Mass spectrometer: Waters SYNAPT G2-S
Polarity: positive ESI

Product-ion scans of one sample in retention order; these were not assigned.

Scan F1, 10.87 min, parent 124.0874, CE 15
strong (>30%): 124.0882
medium (5-30%): 115.9682

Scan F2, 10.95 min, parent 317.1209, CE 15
strong (>30%): 173.0849 201.1702 286.1038 317.1200
medium (5-30%): 196.0679 210.0345 224.0239 244.8770 248.1127

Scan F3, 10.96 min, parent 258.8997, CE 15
strong (>30%): 103.0540 123.0812 126.0236 133.0777 177.0795 179.1289 186.0759 202.0812 202.1019 206.0672 219.1812

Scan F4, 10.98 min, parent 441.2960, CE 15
strong (>30%): 142.9453 152.8063 179.8756 216.2353 236.8528 264.0081 269.9425 290.9512 294.0947 321.9251 337.1964 339.2387 350.9742 385.9520 396.7533 400.0882 433.1506 441.2995

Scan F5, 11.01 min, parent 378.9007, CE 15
strong (>30%): 215.0287 311.7170 339.1716

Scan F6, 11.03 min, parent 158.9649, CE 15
strong (>30%): 122.0851 136.0210 143.0740 146.0853 157.0913

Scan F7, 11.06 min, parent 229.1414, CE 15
strong (>30%): 101.9159 103.9960 122.9996 127.0561 136.0343 140.0573 149.0909 154.8592 164.9928 166.0359 170.0955 171.0180 187.0359 187.1206 190.0143 190.1333 206.7674 229.1397

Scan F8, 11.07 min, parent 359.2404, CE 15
strong (>30%): 359.2424
medium (5-30%): 206.0984 213.1994 235.8340 255.1570 280.7799 313.1954 321.2737 324.9251 342.8281 347.9946
weak (<5%): 115.8380 119.0854 249.2976 255.0629 265.0490 278.1204 355.1398

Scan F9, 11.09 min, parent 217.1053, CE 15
strong (>30%): 104.0496 110.0176 128.0633 137.0920 140.9702 146.0262 157.0646 161.0976 176.1253 177.1048 185.0953 201.1510 217.1072
medium (5-30%): 108.0544 147.0935

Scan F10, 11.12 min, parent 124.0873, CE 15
strong (>30%): 117.1276 124.0876
medium (5-30%): 103.9491 115.0430 115.8602

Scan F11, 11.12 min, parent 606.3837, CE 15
strong (>30%): 299.0654 606.3842
medium (5-30%): 126.0898 179.9282 226.8061 272.0993 275.1051 288.0233 294.8087 310.7716 349.2291 399.2958 453.2232 456.3188 505.1799 507.9716 557.7032 573.4882

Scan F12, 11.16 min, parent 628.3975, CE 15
strong (>30%): 107.9715 122.9246 165.9276 209.0175 232.8960 242.9212 257.9857 271.1230 289.1582 367.1570 384.1287 446.2386 515.8809 526.3834 596.3780

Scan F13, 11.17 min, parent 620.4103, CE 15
strong (>30%): 236.9667 287.1116 335.9353 361.0073 370.1632 383.1243 399.1362 422.8764 458.2942 520.4081 551.9806 587.5214 594.2894

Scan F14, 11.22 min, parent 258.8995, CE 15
strong (>30%): 136.0872 172.1115 181.2234 182.0953 191.9942 230.1460 242.1308 245.2157
medium (5-30%): 156.0840 161.1083 206.1634

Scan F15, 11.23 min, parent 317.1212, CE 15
strong (>30%): 317.1223
medium (5-30%): 107.0642 112.8931 114.8942 154.9813 161.0971 171.0794 210.1273 227.0226 269.9082 274.1004

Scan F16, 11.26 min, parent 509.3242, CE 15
strong (>30%): 187.1698 226.9479 306.0884 310.9560 355.2452 385.1148 416.3330 419.3289 427.4337 441.3074 446.2386 462.1522 466.3166 473.1688 476.6997 477.4623 479.5778 498.7801

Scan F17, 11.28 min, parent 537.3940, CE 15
strong (>30%): 537.3955
medium (5-30%): 322.0894 324.6750
weak (<5%): 173.1338 190.9106 191.8715 233.1324 241.1600 282.0559 283.0626 335.1137 341.1825 383.7386 387.2703 397.1232 407.1443 473.1512 531.9181

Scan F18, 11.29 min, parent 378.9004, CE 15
strong (>30%): 211.1302 227.2016 245.1987 249.2280 258.1871 278.2811 338.1190 342.0233 359.6822

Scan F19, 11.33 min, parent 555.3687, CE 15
strong (>30%): 151.9576 175.1333 196.8365 200.8648 234.8414 270.8749 273.2323 275.1375 360.0193 366.0950 398.0094 429.0035 479.8401 481.1953 495.5792 530.4863 532.9186 555.3654

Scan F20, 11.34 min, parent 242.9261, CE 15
strong (>30%): 124.0902 148.0918 162.1029 167.9763 177.0995 180.1804 182.1894 183.0936 185.0833 187.0987 188.1165 214.1245 227.0961 227.1191 231.0655 233.1381 234.1153
medium (5-30%): 131.0759

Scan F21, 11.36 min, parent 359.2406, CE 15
strong (>30%): 359.2399
medium (5-30%): 139.1250 185.1159 205.0991 223.1272 315.1377
weak (<5%): 118.0681 149.0977 184.7831 227.0278 235.7684

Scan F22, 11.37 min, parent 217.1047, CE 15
strong (>30%): 146.0925 158.0862 175.0514 175.1060 191.1552 202.1581

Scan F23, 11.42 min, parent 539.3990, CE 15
strong (>30%): 539.3959
medium (5-30%): 113.9205 184.8907 218.9742 245.1029 391.2245 404.9771 406.1524 479.4720 497.3607 537.7749

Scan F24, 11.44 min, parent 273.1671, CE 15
strong (>30%): 115.0554 124.9928 128.0514 172.1100 173.1474 174.1302 195.9450 204.8105 225.0614 227.2694 230.8164 259.9868 273.1663
medium (5-30%): 101.0682 123.0953 196.1213 197.1191 241.7236

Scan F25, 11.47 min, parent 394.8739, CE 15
strong (>30%): 145.9612 176.0318 254.0763 358.3511

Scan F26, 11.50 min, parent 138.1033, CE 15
strong (>30%): 123.0555

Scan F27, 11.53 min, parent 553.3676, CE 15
strong (>30%): 113.0447 148.9601 188.0580 214.9710 234.9855 247.1771 262.1210 282.8815 329.0568 360.0717 372.3549 383.0546 439.2397 456.2299 501.0119 505.4780 523.4734 553.3715

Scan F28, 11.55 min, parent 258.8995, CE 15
strong (>30%): 107.0491 119.0508 123.0792 130.0675 136.0840 145.0619 146.0715 158.0705 175.0957 189.1400 202.1649

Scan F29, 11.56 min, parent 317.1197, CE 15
strong (>30%): 143.0450 177.0827 189.1028 218.1323 231.1590 271.1182 311.0874 317.1218
medium (5-30%): 108.0884 169.0742 179.0557 236.1074 237.1143 238.8649 255.1483 268.8880 279.0769

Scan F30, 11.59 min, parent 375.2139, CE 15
strong (>30%): 154.9728 161.8636 174.0109 192.9194 221.0181 224.0954 226.7965 294.9596 315.2008 332.1912 344.1063 365.8575 369.1560 375.2111

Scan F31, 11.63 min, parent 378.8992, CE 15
strong (>30%): 151.0720 173.0805 193.0828 214.0225 227.0882 280.0919 288.1507 354.3138 360.1795

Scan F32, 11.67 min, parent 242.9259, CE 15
strong (>30%): 124.0865 202.1576
medium (5-30%): 128.0493 128.0623 141.1365 171.0022 175.1091 187.1250 201.0703 201.1051 201.1151 202.1187

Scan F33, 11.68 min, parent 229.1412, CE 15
strong (>30%): 107.0733 108.0809 126.0775 145.0843 146.0828 174.1070 174.1279 176.1171 187.0646 190.1181 199.1010 200.1418 214.1369 229.1418
medium (5-30%): 161.0748 172.1100

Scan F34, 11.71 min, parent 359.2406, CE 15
strong (>30%): 359.2353 359.2421
medium (5-30%): 112.0077 131.1118 149.0265 157.8759 200.9981 214.8283 228.1182 248.8043 261.9676 265.8525 267.0791 287.9407 318.2994 334.8479 342.1431 353.3489

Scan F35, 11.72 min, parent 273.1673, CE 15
strong (>30%): 147.1853 152.1458 177.1510 180.0834 184.0905 212.2170 273.1699
medium (5-30%): 127.1719 181.9267 183.7956 191.0900 192.1959 202.1511 213.1367 232.7428 234.2789 248.1737 252.0840

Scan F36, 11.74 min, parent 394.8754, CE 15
strong (>30%): 187.0947 256.1740 261.1087 307.2976 339.0287 341.1871 355.1535

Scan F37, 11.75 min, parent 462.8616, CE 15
strong (>30%): 122.9238 124.9246 233.0453 261.0727 276.1673 326.1869 326.3149 423.0214 425.2631
medium (5-30%): 135.1165 281.0167 281.0533 353.9430 371.3431 404.1851 442.6674

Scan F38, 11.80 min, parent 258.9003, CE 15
strong (>30%): 117.0838 130.0655 133.0781 150.1106 158.8219 159.0900 160.0701 170.0932 176.0609 177.0988 182.9636 188.1406 189.1071 194.8210 224.9610 241.1463 242.1197 242.1635

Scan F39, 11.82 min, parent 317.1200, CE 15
strong (>30%): 307.1935 317.1204
medium (5-30%): 134.9804 241.0575 255.1713 277.0753 303.8797

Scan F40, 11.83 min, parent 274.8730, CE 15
strong (>30%): 135.1100 136.0765 153.0734 173.0562 176.1435 201.0487 215.1267 233.1273
medium (5-30%): 105.0699 154.0781 158.0843 173.0476 177.1425 190.0651 232.8564

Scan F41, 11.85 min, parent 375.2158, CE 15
strong (>30%): 131.1286 159.9876 180.1087 182.9813 187.9756 206.0845 259.1029 268.2377 272.8390 289.7684 293.2122 303.9065 314.1912 320.0174 355.2939 358.7199 360.8215 367.2131

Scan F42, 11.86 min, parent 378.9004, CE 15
strong (>30%): 158.8663 174.9329 177.0116 187.8723 188.2202 199.1859 240.0067 251.7683 262.0563 263.1168 268.0586 282.2469 296.3108 297.8825 310.3102 322.1597 334.3382 365.2213

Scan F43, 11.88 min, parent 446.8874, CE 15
strong (>30%): 158.9645 228.9597 388.2765 391.4744 401.3266
medium (5-30%): 106.9508 299.0814

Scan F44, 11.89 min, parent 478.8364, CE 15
strong (>30%): 106.9497 190.0494 190.9118 218.8344 230.2525 274.7901 279.8030 315.1581 343.0951 343.2620 348.6582 356.0621 383.9059 394.4142 414.2811

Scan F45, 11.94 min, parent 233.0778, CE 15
strong (>30%): 132.0804 135.0896 136.0974 149.0815 150.1039 161.0971 162.1279 173.0527 174.1246 175.1359 182.1157 189.1029 189.1153 190.1036 191.1532 193.1317
medium (5-30%): 155.0259 173.1096

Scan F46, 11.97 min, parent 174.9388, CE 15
strong (>30%): 120.0817 120.9860 133.0623 134.0628 134.0839 135.0934 136.0219 136.0882 145.0766 149.0864 158.0733 158.1001 158.1316

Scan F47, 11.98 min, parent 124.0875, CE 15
strong (>30%): 103.0775 105.9170 106.0657 114.9200 115.8672 116.8445 117.9225 119.9477 124.0876
medium (5-30%): 113.1378

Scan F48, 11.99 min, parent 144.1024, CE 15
strong (>30%): 103.9532 103.9591 128.1437 144.0987

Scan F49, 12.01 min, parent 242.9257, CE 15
strong (>30%): 130.0670 145.0885 150.1040 154.0641 163.0950 164.1181 180.0836 184.0723 187.1227 188.1086 188.1180 189.1040 200.0835

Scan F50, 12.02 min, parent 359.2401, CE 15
strong (>30%): 359.2398
medium (5-30%): 315.1386 345.2969
weak (<5%): 109.1012 113.9656 122.9269 149.0220 157.0767 292.2287 297.0325 306.7865 306.9320 312.1383 326.9680 342.2152

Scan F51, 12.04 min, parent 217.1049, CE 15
strong (>30%): 104.9744 123.9759 138.0369 143.9429 163.1255 163.1419 172.1412 173.1051 174.1302 175.9285 176.1212 182.0568 198.0926 200.2491 203.1177 208.1178 209.1651 217.1043

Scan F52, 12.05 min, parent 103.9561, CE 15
strong (>30%): 104.1074

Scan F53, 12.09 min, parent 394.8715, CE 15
strong (>30%): 122.9235 261.0490 322.2614 328.1495 341.8534

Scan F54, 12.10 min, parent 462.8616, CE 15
strong (>30%): 106.9517 122.9220 234.9570 244.9213 245.1129 292.2698 307.7895 322.7715

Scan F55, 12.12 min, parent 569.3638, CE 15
strong (>30%): 569.3567 569.3716
medium (5-30%): 157.0232 191.2283 249.8773 269.0887 269.2783 319.7884 334.8821 358.2938 441.7418 454.4883 467.0478 475.2092 498.1007 515.1909 553.5149 558.8218

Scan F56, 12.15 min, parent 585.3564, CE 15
strong (>30%): 112.8976 170.0315 190.9051 246.8095 297.3690 316.8035 433.1781 491.7429 493.5420 550.3672 585.3609
medium (5-30%): 101.0604 312.9619 400.8273

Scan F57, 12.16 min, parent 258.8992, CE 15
strong (>30%): 117.0476 120.0790 135.0937 172.0895 173.1470 174.1025 176.0891 176.1475 187.0956 189.0897 198.1022 217.1316 217.1638 228.1750 241.0750 247.1083

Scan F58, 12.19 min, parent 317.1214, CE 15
strong (>30%): 166.0832 177.1658 190.1777 203.1116 220.1116 244.0976 269.8578 286.6996 306.2272
medium (5-30%): 136.0782 179.0601 230.1505 317.1229

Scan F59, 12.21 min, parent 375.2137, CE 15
strong (>30%): 127.0904 132.9677 180.9052 182.0717 240.0038 277.1260 302.1828 329.2313 335.7896

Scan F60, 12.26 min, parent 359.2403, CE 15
strong (>30%): 359.2353 359.2440
medium (5-30%): 120.1413 189.2453 223.1116 255.1577 268.3019 288.9984 291.1712 299.3629 303.1310 308.9343 309.8791 316.1422 318.2525 333.1091 348.3592 351.7189
